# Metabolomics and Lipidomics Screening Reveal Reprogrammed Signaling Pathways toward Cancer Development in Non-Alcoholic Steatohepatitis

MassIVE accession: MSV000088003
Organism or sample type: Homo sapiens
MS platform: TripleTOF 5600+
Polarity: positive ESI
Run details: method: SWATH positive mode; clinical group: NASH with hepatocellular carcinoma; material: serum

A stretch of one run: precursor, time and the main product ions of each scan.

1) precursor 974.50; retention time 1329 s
502.3901 : 349, 507.2826 : 610, 523.2633 : 780, 531.3557 : 332, 541.3908 : 364, 951.5697 : 1000, 953.6204 : 368, 954.6083 : 597, 955.6188 : 394, 956.6223 : 446, 957.0509 : 356, 957.6232 : 929, 958.1017 : 330, 958.6522 : 675, 959.1748 : 395, 959.6639 : 598, 961.6188 : 444, 962.6071 : 331, 963.4709 : 573, 965.5427 : 448, 965.6591 : 345, 969.1036 : 432

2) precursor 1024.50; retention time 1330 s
521.4211 : 606, 561.4166 : 404, 577.3875 : 698, 599.3721 : 453, 1000.6808 : 490, 1001.5992 : 441, 1001.6733 : 491, 1002.6863 : 919, 1003.6420 : 838, 1004.6070 : 380, 1006.6595 : 1000, 1007.6722 : 653, 1008.6642 : 540, 1009.6527 : 972, 1010.5798 : 429, 1011.5433 : 684, 1012.5602 : 382, 1013.6554 : 559, 1016.6588 : 514, 1017.6206 : 383, 1020.5960 : 385, 1022.5640 : 418

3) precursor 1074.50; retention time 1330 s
501.4018 : 257, 521.4210 : 719, 537.4290 : 322, 539.4304 : 446, 543.2250 : 326, 556.4546 : 245, 557.3605 : 454, 561.4124 : 1000, 562.4172 : 345, 577.3828 : 673, 578.3885 : 385, 615.3375 : 243, 1052.6343 : 318, 1053.6794 : 226, 1059.5364 : 290, 1062.6392 : 292, 1063.6357 : 594, 1064.6841 : 357, 1065.6608 : 595, 1066.7235 : 329, 1067.2145 : 256, 1067.6316 : 375

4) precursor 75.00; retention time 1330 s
50.0152 : 30, 51.0249 : 24, 53.0028 : 132, 53.0375 : 173, 55.0523 : 23, 56.0486 : 28, 57.0330 : 26, 57.0720 : 20, 58.0311 : 22, 58.0641 : 31, 59.0499 : 1000, 60.0448 : 223, 61.0323 : 135, 65.0391 : 60, 68.0519 : 23, 69.0457 : 197, 70.0662 : 48, 72.0440 : 31, 72.0810 : 48, 73.0622 : 44

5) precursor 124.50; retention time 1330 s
55.0546 : 236, 58.0675 : 336, 59.0498 : 1000, 59.0715 : 224, 65.0385 : 493, 70.0657 : 194, 72.0812 : 376, 73.0650 : 571, 77.0391 : 401, 79.0536 : 241, 91.0533 : 215, 93.0572 : 262, 106.0648 : 296, 107.0732 : 289, 108.0800 : 435, 109.0118 : 284, 109.0782 : 300, 115.0547 : 231, 118.0867 : 946, 121.0294 : 451, 121.0858 : 202, 122.0972 : 539

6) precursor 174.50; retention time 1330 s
55.0529 : 81, 57.0690 : 92, 69.0679 : 61, 73.0633 : 106, 91.0535 : 80, 93.0639 : 116, 102.0919 : 113, 105.0686 : 61, 107.0808 : 74, 117.0624 : 62, 135.1043 : 100, 149.0227 : 235, 153.1032 : 67, 156.0811 : 81, 158.0995 : 102, 158.1536 : 1000, 159.1564 : 106, 163.0375 : 85, 163.1474 : 121, 170.0965 : 102, 172.0985 : 82, 172.1689 : 75

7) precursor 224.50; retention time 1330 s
67.0551 : 362, 77.0396 : 200, 79.0551 : 318, 81.0703 : 396, 91.0550 : 378, 93.0708 : 861, 95.0863 : 337, 107.0852 : 479, 119.0850 : 185, 121.1014 : 442, 131.0859 : 286, 133.0995 : 193, 135.0793 : 461, 135.1150 : 189, 145.1013 : 266, 149.0228 : 635, 149.0958 : 427, 163.1475 : 813, 187.1473 : 337, 205.1598 : 1000, 206.1613 : 195, 220.1808 : 187

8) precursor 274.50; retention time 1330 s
57.0690 : 58, 67.0535 : 57, 71.0844 : 38, 81.0682 : 68, 95.0834 : 54, 121.0269 : 36, 121.0994 : 48, 123.1141 : 33, 133.0991 : 31, 135.1148 : 43, 149.0222 : 1000, 150.0257 : 109, 158.1542 : 77, 201.0462 : 33, 205.0851 : 54, 245.2247 : 28, 251.1950 : 38, 256.2967 : 54, 263.2346 : 52, 265.2515 : 27, 270.2771 : 480, 271.2803 : 112

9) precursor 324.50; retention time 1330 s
121.1000 : 199, 133.0974 : 187, 135.1153 : 166, 139.1120 : 238, 147.0813 : 171, 185.1164 : 579, 241.1776 : 355, 247.2399 : 164, 270.2803 : 404, 279.2296 : 175, 281.2420 : 227, 283.2170 : 195, 297.2802 : 411, 304.2997 : 163, 305.2432 : 206, 307.2492 : 194, 312.3608 : 1000, 313.2654 : 382, 313.3616 : 224, 315.2497 : 413, 316.2585 : 244, 319.2876 : 343

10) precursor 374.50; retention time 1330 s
81.0678 : 257, 95.0842 : 313, 106.0845 : 277, 121.0991 : 216, 123.1144 : 253, 133.0974 : 282, 149.0230 : 1000, 161.1306 : 238, 265.2477 : 298, 301.2871 : 225, 311.2949 : 216, 319.3005 : 437, 336.3261 : 420, 337.3155 : 314, 339.2901 : 322, 354.3376 : 408, 357.2975 : 262, 361.2841 : 379, 363.3000 : 448, 369.3501 : 287, 370.3349 : 245, 372.3470 : 771

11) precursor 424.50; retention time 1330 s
149.0233 : 165, 171.1369 : 1000, 195.1226 : 155, 384.0778 : 187, 387.3259 : 448, 388.3277 : 176, 389.3372 : 275, 391.3269 : 263, 393.3185 : 177, 399.3269 : 168, 401.3360 : 270, 403.3517 : 479, 405.3389 : 509, 407.3280 : 167, 411.3249 : 533, 412.3279 : 208, 413.3390 : 328, 415.3262 : 182, 417.3355 : 395, 419.3185 : 350, 420.3219 : 190, 421.3316 : 211

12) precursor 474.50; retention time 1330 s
163.1467 : 266, 205.1575 : 278, 223.1682 : 979, 224.1717 : 251, 279.2315 : 353, 283.1755 : 239, 389.3393 : 217, 403.3559 : 326, 411.3263 : 343, 413.3395 : 276, 417.3497 : 267, 429.3373 : 384, 431.3503 : 386, 433.3665 : 292, 447.3473 : 1000, 448.3489 : 329, 449.3615 : 430, 457.3611 : 279, 464.3713 : 235, 465.3687 : 457, 467.3753 : 261, 469.3291 : 449

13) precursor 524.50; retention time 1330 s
279.2303 : 117, 375.3570 : 113, 391.3541 : 279, 419.3189 : 115, 457.3974 : 117, 465.3698 : 351, 467.3861 : 281, 483.3803 : 190, 485.3952 : 333, 486.3978 : 122, 501.3894 : 1000, 502.3938 : 448, 503.4034 : 775, 504.4081 : 387, 505.4136 : 192, 513.3527 : 131, 515.3729 : 122, 517.3843 : 264, 519.3989 : 350, 520.4045 : 169, 521.4144 : 751, 522.4200 : 497

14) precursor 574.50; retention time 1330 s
279.2302 : 282, 391.3554 : 111, 503.4060 : 205, 521.4176 : 454, 522.4213 : 223, 539.4272 : 141, 550.6250 : 129, 551.3682 : 133, 553.3839 : 341, 554.3918 : 137, 555.3511 : 244, 557.3580 : 515, 558.3629 : 235, 559.3759 : 359, 559.4627 : 195, 560.3801 : 89, 560.4700 : 135, 561.4073 : 1000, 562.4126 : 448, 563.4221 : 230, 564.4283 : 82, 565.4310 : 87

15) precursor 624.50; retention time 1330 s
279.2296 : 409, 573.4492 : 313, 575.4596 : 324, 591.4611 : 396, 601.3848 : 688, 601.5099 : 456, 602.3907 : 382, 603.3994 : 782, 603.5206 : 334, 605.4191 : 858, 606.4189 : 402, 607.4460 : 1000, 608.4528 : 460, 609.4583 : 671, 610.1829 : 353, 611.4626 : 329, 613.4327 : 687, 615.4491 : 626, 616.4516 : 337, 617.4498 : 570, 620.4230 : 382, 621.4152 : 513

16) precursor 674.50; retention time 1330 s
184.0730 : 731, 495.2565 : 206, 607.3918 : 260, 650.4517 : 519, 651.4553 : 961, 652.4636 : 415, 653.4453 : 400, 654.4670 : 165, 655.4390 : 356, 657.4070 : 203, 659.4338 : 325, 660.4279 : 235, 661.4163 : 607, 662.4124 : 278, 663.4509 : 1000, 664.4550 : 549, 665.4420 : 483, 666.4402 : 267, 667.4211 : 447, 670.4539 : 177, 671.4211 : 211, 672.5153 : 229

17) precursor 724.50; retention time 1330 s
184.0737 : 1000, 185.0756 : 125, 307.2629 : 120, 701.4149 : 110, 701.5610 : 657, 702.4376 : 107, 702.5640 : 396, 703.4379 : 97, 703.5728 : 444, 704.5734 : 221, 705.4720 : 163, 706.4916 : 117, 707.4972 : 130, 709.4980 : 111, 714.4866 : 121, 715.4401 : 204, 716.5576 : 124, 717.4717 : 102, 719.5559 : 182, 720.5353 : 93, 721.4990 : 179, 722.5187 : 98

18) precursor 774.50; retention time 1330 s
184.0729 : 364, 185.0771 : 63, 737.4521 : 62, 738.4583 : 28, 752.5172 : 25, 754.5320 : 40, 756.5521 : 58, 757.5885 : 73, 758.5665 : 1000, 759.5703 : 594, 760.5764 : 237, 761.5746 : 82, 762.5640 : 37, 763.5357 : 29, 765.5270 : 42, 766.5571 : 60, 767.5585 : 58, 768.5306 : 48, 769.5482 : 34, 770.5303 : 50, 771.5151 : 40, 772.5564 : 33

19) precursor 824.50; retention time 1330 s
184.0713 : 462, 575.4964 : 214, 761.4453 : 126, 801.5615 : 174, 802.5703 : 163, 803.4871 : 301, 804.5412 : 438, 805.5439 : 333, 806.5630 : 1000, 807.5658 : 552, 808.5765 : 723, 809.5787 : 430, 810.5867 : 215, 813.5662 : 131, 814.5549 : 163, 815.5575 : 184, 816.5534 : 135, 817.5548 : 188, 818.5643 : 129, 820.5182 : 838, 821.5235 : 555, 822.5323 : 323

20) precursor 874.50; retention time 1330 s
298.9906 : 305, 575.5010 : 987, 576.5034 : 445, 599.5031 : 572, 600.5013 : 313, 601.5182 : 844, 602.5215 : 332, 603.5301 : 434, 851.5498 : 1000, 852.5547 : 509, 853.5364 : 592, 855.5733 : 322, 857.5201 : 699, 858.5156 : 410, 859.5287 : 395, 860.5451 : 222, 861.5230 : 286, 863.5598 : 237, 870.6032 : 648, 871.5857 : 576, 872.5840 : 299, 874.4921 : 919

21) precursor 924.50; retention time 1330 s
298.9927 : 178, 309.2797 : 128, 625.5156 : 332, 626.5206 : 164, 627.5339 : 298, 900.5056 : 212, 901.5140 : 1000, 902.5179 : 343, 903.5272 : 238, 907.5395 : 262, 909.5368 : 135, 910.5950 : 136, 911.4462 : 536, 912.4427 : 133, 912.5063 : 152, 913.4399 : 133, 913.6379 : 188, 914.4670 : 162, 914.6323 : 357, 915.6418 : 214, 919.6131 : 113, 921.4897 : 218

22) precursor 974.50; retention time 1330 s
507.2809 : 645, 509.3023 : 452, 523.2613 : 553, 543.2297 : 372, 545.2313 : 411, 951.5497 : 644, 953.6079 : 379, 954.6240 : 519, 955.6358 : 1000, 956.5672 : 658, 957.6436 : 456, 958.1588 : 367, 958.6610 : 774, 959.1620 : 520, 959.6127 : 380, 961.4638 : 469, 962.6083 : 532, 963.4619 : 406, 967.6065 : 382, 969.6218 : 625, 971.5862 : 534, 972.6472 : 408

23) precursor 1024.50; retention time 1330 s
521.4154 : 601, 539.4254 : 392, 543.2274 : 365, 553.3932 : 328, 557.3721 : 293, 559.3663 : 332, 561.4081 : 529, 577.3806 : 1000, 1001.6708 : 563, 1002.6659 : 756, 1005.6624 : 341, 1007.6665 : 669, 1008.6873 : 327, 1009.7051 : 276, 1012.6384 : 289, 1013.6652 : 277, 1015.6392 : 289, 1017.5800 : 564, 1018.6769 : 355, 1019.6475 : 316, 1020.5599 : 369, 1022.6611 : 422

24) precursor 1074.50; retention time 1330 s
521.4194 : 546, 522.4249 : 273, 539.4315 : 396, 540.4274 : 294, 542.3990 : 260, 543.2352 : 687, 557.3591 : 379, 561.4078 : 1000, 562.4179 : 423, 577.3816 : 876, 578.3930 : 457, 579.3690 : 431, 617.3398 : 296, 1052.7468 : 278, 1053.6667 : 337, 1061.6224 : 377, 1063.6434 : 607, 1064.6155 : 279, 1065.6658 : 706, 1066.6915 : 438, 1067.6510 : 476, 1068.6910 : 560

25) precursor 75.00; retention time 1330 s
51.0213 : 45, 53.0013 : 83, 53.0378 : 108, 55.0539 : 34, 56.0514 : 26, 58.0274 : 42, 58.8677 : 21, 59.0487 : 1000, 60.0432 : 255, 60.0798 : 25, 61.0336 : 163, 65.0375 : 86, 67.0489 : 26, 69.0437 : 116, 70.0638 : 42, 72.0790 : 25

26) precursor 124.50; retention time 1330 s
51.0235 : 222, 58.0658 : 590, 59.0501 : 858, 65.0395 : 670, 67.0541 : 187, 73.0647 : 333, 77.0395 : 307, 78.0348 : 223, 79.0540 : 203, 91.0554 : 288, 93.0595 : 299, 106.0679 : 334, 107.0742 : 171, 108.0801 : 428, 109.0116 : 220, 109.0772 : 281, 114.0923 : 156, 118.0867 : 1000, 120.0806 : 160, 121.0298 : 221, 121.0854 : 216, 122.0983 : 399

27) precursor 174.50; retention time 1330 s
55.0536 : 61, 57.0697 : 100, 73.0643 : 133, 81.0686 : 63, 91.0541 : 63, 93.0630 : 75, 102.0902 : 145, 117.0612 : 80, 131.0767 : 58, 135.1098 : 100, 149.0247 : 214, 152.1444 : 73, 156.0838 : 85, 158.0964 : 105, 158.1546 : 1000, 159.1585 : 107, 163.1445 : 94, 164.0592 : 75, 164.1460 : 60, 170.0955 : 103, 171.1476 : 61, 172.0932 : 62

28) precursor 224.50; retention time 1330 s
67.0544 : 314, 79.0549 : 327, 81.0700 : 287, 91.0545 : 263, 93.0708 : 740, 95.0852 : 265, 107.0860 : 422, 109.1024 : 223, 119.0862 : 192, 121.1013 : 309, 131.0852 : 292, 135.0801 : 396, 135.1160 : 197, 145.0994 : 271, 149.0223 : 482, 149.0961 : 379, 163.1477 : 859, 167.1061 : 205, 187.1461 : 253, 205.1588 : 1000, 206.1604 : 271, 207.1722 : 192

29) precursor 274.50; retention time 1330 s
57.0694 : 75, 67.0539 : 71, 69.0691 : 47, 71.0851 : 44, 81.0691 : 96, 83.0840 : 35, 93.0689 : 35, 95.0845 : 91, 109.1001 : 43, 121.1011 : 51, 123.1160 : 44, 135.1167 : 47, 149.0230 : 1000, 150.0270 : 104, 158.1533 : 88, 205.0877 : 59, 251.2033 : 47, 256.2992 : 89, 261.2175 : 37, 263.2355 : 53, 270.2796 : 514, 271.2834 : 139

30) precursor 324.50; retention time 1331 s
69.0691 : 210, 81.0689 : 208, 95.0835 : 288, 121.1001 : 381, 139.1102 : 292, 185.1158 : 502, 199.1684 : 176, 241.1803 : 504, 265.2478 : 195, 270.2807 : 219, 279.2298 : 226, 281.2447 : 184, 291.2342 : 235, 297.2777 : 550, 304.3000 : 281, 311.2523 : 217, 312.3622 : 1000, 313.2743 : 236, 313.3660 : 227, 315.2461 : 343, 319.2997 : 247, 322.2188 : 196

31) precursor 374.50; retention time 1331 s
95.0855 : 270, 106.0857 : 314, 133.0952 : 293, 135.1169 : 268, 147.1166 : 236, 149.0228 : 1000, 247.2442 : 278, 265.2505 : 372, 279.2281 : 275, 319.2943 : 280, 336.3197 : 287, 337.3150 : 275, 339.2865 : 632, 340.3555 : 378, 343.2635 : 464, 354.3362 : 361, 357.2973 : 413, 361.2727 : 370, 363.3163 : 429, 369.3489 : 313, 370.3459 : 247, 372.3435 : 721

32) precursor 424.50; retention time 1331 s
171.1375 : 1000, 195.1236 : 196, 384.0808 : 228, 387.3259 : 571, 389.3438 : 275, 391.3286 : 255, 393.3220 : 231, 399.3230 : 272, 401.3411 : 341, 403.3524 : 570, 404.3551 : 219, 405.3558 : 615, 406.3474 : 240, 407.3277 : 258, 411.3255 : 790, 412.3286 : 287, 413.3397 : 480, 415.3356 : 273, 417.3383 : 507, 419.3217 : 487, 420.3246 : 240, 421.3369 : 324

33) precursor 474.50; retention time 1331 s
205.1579 : 296, 223.1693 : 960, 239.1503 : 269, 279.2337 : 332, 403.3560 : 309, 411.3285 : 328, 413.3395 : 295, 429.3375 : 371, 431.3531 : 404, 433.3649 : 298, 437.3417 : 267, 439.3570 : 288, 447.3486 : 1000, 448.3513 : 323, 449.3604 : 480, 457.3618 : 370, 463.3531 : 324, 464.3744 : 279, 465.3691 : 727, 467.3804 : 311, 469.3284 : 671, 471.3426 : 273

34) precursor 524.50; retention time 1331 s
223.1681 : 117, 279.2300 : 120, 391.3533 : 274, 419.3231 : 117, 457.3992 : 128, 465.3708 : 367, 467.3860 : 257, 483.3808 : 202, 485.3965 : 336, 486.4015 : 130, 501.3906 : 1000, 502.3940 : 440, 503.4050 : 798, 504.4099 : 401, 505.4173 : 169, 507.3421 : 109, 515.3710 : 148, 517.3845 : 237, 519.4003 : 351, 520.4076 : 152, 521.4161 : 764, 522.4202 : 487

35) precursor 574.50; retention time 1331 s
279.2309 : 244, 391.3578 : 92, 503.4085 : 171, 521.4191 : 397, 522.4230 : 187, 539.4316 : 116, 545.4220 : 80, 547.4322 : 77, 550.6292 : 123, 551.3745 : 95, 553.3848 : 298, 554.3885 : 126, 555.3520 : 178, 556.3524 : 77, 557.3603 : 501, 558.3634 : 214, 559.3779 : 324, 559.4646 : 168, 560.4713 : 135, 561.4108 : 1000, 562.4155 : 425, 563.4208 : 189

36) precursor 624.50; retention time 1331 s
279.2327 : 397, 575.4639 : 376, 591.4608 : 366, 601.3904 : 717, 601.5132 : 457, 602.3915 : 326, 603.4034 : 791, 603.5261 : 336, 604.4064 : 410, 605.4181 : 1000, 606.4242 : 513, 607.4487 : 806, 608.4592 : 433, 609.4611 : 578, 610.1837 : 366, 611.4669 : 474, 613.4391 : 612, 614.4490 : 354, 615.4515 : 539, 617.4503 : 450, 620.4140 : 381, 621.4164 : 445

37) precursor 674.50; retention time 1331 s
184.0740 : 622, 495.2679 : 151, 551.3259 : 183, 607.3849 : 265, 650.4468 : 555, 651.4565 : 798, 652.4642 : 438, 653.4477 : 279, 654.4505 : 189, 655.4484 : 188, 656.4851 : 149, 657.4440 : 236, 659.4271 : 497, 660.4277 : 147, 661.4165 : 514, 662.4169 : 245, 663.4501 : 1000, 664.4552 : 490, 665.4421 : 475, 667.4044 : 408, 671.4150 : 296, 672.5215 : 256

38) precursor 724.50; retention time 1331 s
184.0725 : 1000, 307.2596 : 103, 680.4376 : 84, 701.4264 : 131, 701.5563 : 708, 702.4317 : 87, 702.5566 : 375, 703.4478 : 85, 703.5677 : 409, 704.5643 : 213, 705.4799 : 112, 707.4796 : 164, 709.4952 : 164, 714.4680 : 135, 715.4346 : 146, 716.5531 : 179, 717.4675 : 106, 717.5578 : 115, 719.4853 : 138, 719.5648 : 110, 721.4957 : 187, 722.5153 : 87

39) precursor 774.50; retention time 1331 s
184.0719 : 347, 185.0748 : 59, 737.4484 : 71, 738.4460 : 40, 751.5472 : 32, 753.4955 : 27, 755.5213 : 36, 756.5449 : 65, 757.5619 : 96, 758.5652 : 1000, 759.5699 : 609, 760.5751 : 243, 761.5732 : 93, 762.5610 : 40, 763.5319 : 25, 765.5304 : 37, 766.5630 : 51, 767.5529 : 62, 768.5587 : 29, 769.5513 : 31, 770.5277 : 59, 771.5198 : 62

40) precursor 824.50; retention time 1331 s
184.0720 : 454, 549.4874 : 120, 575.5051 : 281, 761.4514 : 139, 800.5719 : 175, 803.4917 : 250, 804.5433 : 425, 805.5278 : 202, 806.5663 : 1000, 807.5695 : 523, 808.5827 : 614, 809.5844 : 317, 810.5928 : 193, 811.5646 : 119, 813.5873 : 132, 814.5522 : 214, 815.5508 : 156, 817.5436 : 174, 818.5242 : 127, 820.5259 : 780, 821.5302 : 457, 822.5267 : 349

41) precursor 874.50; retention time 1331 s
298.9952 : 274, 575.5017 : 736, 576.5037 : 336, 599.4982 : 521, 601.5200 : 688, 602.5228 : 325, 603.5323 : 393, 851.5477 : 1000, 852.5461 : 798, 853.5457 : 476, 854.5530 : 358, 855.5533 : 349, 857.5214 : 596, 858.5129 : 440, 859.5338 : 357, 861.5526 : 211, 865.5608 : 228, 869.5581 : 205, 870.6066 : 573, 871.6019 : 408, 872.5854 : 223, 874.4974 : 896

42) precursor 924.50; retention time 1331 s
298.9936 : 153, 309.2811 : 188, 625.5188 : 321, 627.5353 : 174, 900.5170 : 356, 901.5165 : 1000, 902.5328 : 451, 903.5178 : 351, 905.5402 : 249, 907.5345 : 346, 908.5469 : 175, 909.5444 : 277, 911.4525 : 695, 912.4581 : 322, 913.4601 : 230, 913.6335 : 159, 914.6378 : 392, 915.6368 : 291, 920.6395 : 156, 921.5084 : 224, 922.4969 : 221, 924.5125 : 407

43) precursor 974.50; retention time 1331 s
309.2737 : 583, 507.2746 : 491, 523.2493 : 613, 525.2758 : 490, 952.5530 : 631, 956.6067 : 476, 957.5893 : 464, 957.6711 : 619, 958.1676 : 704, 958.6660 : 1000, 959.6242 : 564, 960.1675 : 578, 961.4584 : 676, 962.4441 : 449, 963.4653 : 691, 964.6370 : 548, 965.4921 : 438, 965.6713 : 466, 969.6241 : 510, 970.6147 : 425, 970.7074 : 522, 972.6359 : 424

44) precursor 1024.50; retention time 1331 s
539.4184 : 342, 561.4104 : 520, 562.4170 : 312, 577.3885 : 766, 578.4006 : 335, 579.3361 : 325, 599.3625 : 322, 1000.6742 : 404, 1002.5767 : 416, 1003.6954 : 391, 1004.6543 : 392, 1007.6653 : 355, 1010.6335 : 1000, 1011.5302 : 557, 1011.6127 : 317, 1012.5687 : 329, 1012.6483 : 330, 1013.6158 : 772, 1015.5707 : 545, 1016.6766 : 316, 1019.6422 : 305, 1020.6901 : 383

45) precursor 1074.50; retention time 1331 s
521.4249 : 561, 543.2341 : 888, 544.2303 : 341, 545.2351 : 392, 557.3696 : 569, 559.3787 : 357, 561.4114 : 1000, 562.4274 : 417, 577.3840 : 848, 615.3466 : 533, 1050.7262 : 320, 1051.6377 : 334, 1053.6681 : 321, 1060.6332 : 322, 1061.6616 : 702, 1063.6619 : 364, 1064.6467 : 518, 1065.4736 : 603, 1065.6986 : 576, 1067.6763 : 731, 1069.7069 : 323, 1071.6267 : 453

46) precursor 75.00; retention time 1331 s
51.0232 : 61, 52.0321 : 21, 53.0028 : 113, 53.0385 : 150, 54.0403 : 42, 55.0560 : 28, 58.0294 : 53, 58.0650 : 26, 58.8705 : 62, 59.0502 : 1000, 59.8650 : 38, 60.0447 : 301, 60.0821 : 23, 61.0350 : 139, 65.0396 : 46, 68.0466 : 31, 69.0450 : 212, 70.0471 : 37, 70.0656 : 85, 72.0803 : 86, 73.0652 : 30

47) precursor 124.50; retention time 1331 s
58.0661 : 403, 59.0504 : 1000, 59.0727 : 163, 65.0396 : 490, 72.0819 : 380, 73.0662 : 292, 77.0401 : 319, 78.0370 : 157, 79.0541 : 195, 80.0505 : 179, 91.0563 : 311, 93.0557 : 292, 103.0550 : 203, 106.0654 : 231, 107.0758 : 250, 108.0788 : 472, 109.0105 : 249, 109.0759 : 278, 115.0570 : 150, 118.0876 : 768, 121.0305 : 292, 122.0963 : 541

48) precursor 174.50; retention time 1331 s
55.0537 : 73, 57.0693 : 108, 73.0639 : 82, 93.0636 : 110, 102.0898 : 143, 107.0827 : 81, 119.0841 : 63, 131.0805 : 81, 132.0834 : 59, 135.1101 : 81, 149.0230 : 245, 152.1418 : 61, 156.0813 : 68, 157.0896 : 80, 158.0984 : 78, 158.1544 : 1000, 159.0897 : 57, 159.1560 : 126, 163.0379 : 66, 163.1365 : 125, 170.0948 : 146, 172.1054 : 85

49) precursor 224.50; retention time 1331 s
67.0544 : 321, 79.0537 : 351, 81.0696 : 258, 91.0529 : 299, 93.0693 : 703, 95.0851 : 238, 107.0848 : 416, 109.1005 : 172, 119.0845 : 228, 121.1007 : 450, 131.0858 : 302, 133.1004 : 161, 135.0805 : 404, 145.1017 : 263, 149.0233 : 468, 149.0968 : 323, 163.1485 : 919, 187.1491 : 263, 205.1600 : 1000, 206.1631 : 165, 207.1715 : 205, 220.1819 : 172

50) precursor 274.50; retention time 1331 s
55.0533 : 44, 57.0693 : 78, 67.0540 : 101, 71.0845 : 60, 79.0534 : 38, 81.0688 : 118, 93.0683 : 46, 95.0843 : 97, 107.0823 : 42, 109.1001 : 47, 121.0996 : 55, 133.0994 : 42, 135.1166 : 47, 149.0225 : 1000, 150.0256 : 109, 158.1521 : 98, 205.0852 : 61, 251.1966 : 60, 256.2964 : 61, 263.2328 : 57, 270.2769 : 532, 271.2799 : 124

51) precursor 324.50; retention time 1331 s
81.0707 : 245, 95.0861 : 241, 121.1018 : 168, 123.1183 : 175, 135.1174 : 200, 139.1129 : 224, 185.1189 : 546, 241.1822 : 356, 263.2374 : 190, 265.2545 : 188, 270.2815 : 199, 279.2354 : 297, 281.2493 : 237, 295.2311 : 167, 297.2828 : 281, 301.1437 : 184, 305.2535 : 179, 307.2698 : 231, 312.3623 : 1000, 313.2774 : 448, 315.2521 : 443, 319.2979 : 206

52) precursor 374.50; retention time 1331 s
95.0858 : 568, 106.0856 : 377, 121.1017 : 343, 135.1171 : 502, 149.0238 : 1000, 149.1319 : 332, 247.2422 : 400, 265.2503 : 686, 319.2794 : 515, 333.2646 : 343, 336.3268 : 349, 339.2874 : 650, 340.3582 : 336, 343.2617 : 832, 354.3370 : 600, 357.2978 : 555, 361.2743 : 675, 363.3084 : 635, 369.3472 : 888, 370.3486 : 373, 371.3139 : 357, 372.3477 : 799

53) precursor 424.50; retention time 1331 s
171.1378 : 1000, 384.0783 : 220, 385.3091 : 186, 387.3253 : 471, 389.3354 : 292, 391.3374 : 242, 393.3203 : 192, 399.3244 : 306, 401.3377 : 361, 403.3564 : 538, 404.3529 : 217, 405.3451 : 695, 406.3375 : 199, 407.3289 : 222, 411.3270 : 662, 412.3291 : 233, 413.3428 : 420, 414.3428 : 209, 417.3368 : 437, 419.3163 : 416, 420.3235 : 224, 421.3398 : 236

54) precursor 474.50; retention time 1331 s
163.1469 : 286, 205.1577 : 320, 223.1681 : 1000, 279.2299 : 308, 403.3570 : 321, 411.3269 : 340, 413.3381 : 250, 429.3380 : 360, 431.3503 : 390, 433.3651 : 265, 437.3452 : 248, 439.3552 : 226, 447.3482 : 916, 448.3500 : 330, 449.3612 : 373, 455.3557 : 235, 457.3576 : 303, 463.3633 : 234, 464.3693 : 228, 465.3694 : 673, 467.3792 : 296, 469.3269 : 424

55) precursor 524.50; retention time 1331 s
223.1674 : 122, 279.2300 : 137, 391.3553 : 273, 419.3212 : 131, 457.4005 : 140, 465.3713 : 358, 466.3746 : 134, 467.3863 : 256, 475.3809 : 117, 483.3812 : 227, 485.3966 : 320, 501.3902 : 1000, 502.3954 : 447, 503.4048 : 734, 504.4097 : 387, 505.4158 : 161, 515.3693 : 146, 517.3843 : 265, 519.3999 : 355, 520.4053 : 148, 521.4150 : 771, 522.4200 : 477

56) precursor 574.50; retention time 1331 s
279.2321 : 260, 391.3569 : 150, 503.4087 : 309, 504.4131 : 180, 519.4041 : 90, 521.4185 : 541, 522.4222 : 277, 539.4312 : 163, 550.6296 : 132, 551.3701 : 101, 553.3854 : 331, 554.3912 : 135, 555.3518 : 169, 557.3600 : 490, 558.3656 : 208, 559.3770 : 305, 559.4667 : 178, 560.3878 : 127, 560.4714 : 96, 561.4100 : 1000, 562.4168 : 386, 563.4221 : 184

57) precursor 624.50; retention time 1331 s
591.4650 : 369, 601.3920 : 678, 601.5185 : 612, 602.5182 : 374, 603.4067 : 831, 603.5355 : 408, 604.4197 : 436, 605.4209 : 1000, 606.4215 : 466, 607.4573 : 915, 608.4601 : 494, 609.4594 : 504, 610.1841 : 410, 611.4651 : 397, 613.4429 : 475, 614.4433 : 431, 615.3480 : 543, 615.4474 : 532, 616.4536 : 358, 617.4642 : 744, 620.4417 : 366, 621.4201 : 553

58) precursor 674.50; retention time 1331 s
184.0734 : 683, 495.2666 : 156, 551.3264 : 151, 607.3890 : 188, 650.4481 : 404, 651.4528 : 878, 652.4626 : 423, 653.4398 : 250, 655.4316 : 267, 657.4576 : 222, 659.4124 : 474, 660.4360 : 299, 661.4128 : 537, 662.4353 : 361, 663.4484 : 1000, 664.4556 : 570, 665.4453 : 516, 666.4557 : 253, 667.4418 : 176, 669.4050 : 222, 671.4174 : 336, 672.5184 : 241

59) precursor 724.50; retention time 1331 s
184.0723 : 1000, 185.0748 : 128, 701.4197 : 138, 701.5552 : 703, 702.5578 : 397, 703.4478 : 120, 703.5673 : 456, 704.5614 : 235, 705.5558 : 132, 707.4827 : 156, 709.4702 : 132, 713.5035 : 78, 715.4475 : 119, 715.5270 : 86, 716.4557 : 98, 716.5443 : 213, 717.5339 : 197, 718.5388 : 103, 719.5383 : 210, 720.4984 : 75, 721.5059 : 163, 722.5037 : 90

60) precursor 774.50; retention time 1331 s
184.0721 : 346, 185.0760 : 54, 737.4470 : 83, 738.4413 : 34, 753.5309 : 27, 754.5261 : 34, 756.5453 : 58, 757.5753 : 75, 758.5663 : 1000, 759.5693 : 567, 760.5744 : 253, 761.5771 : 69, 762.5577 : 48, 764.5461 : 24, 765.5338 : 33, 766.5636 : 44, 767.5535 : 63, 768.5508 : 25, 769.5350 : 29, 770.5255 : 48, 771.5248 : 49, 772.5358 : 42
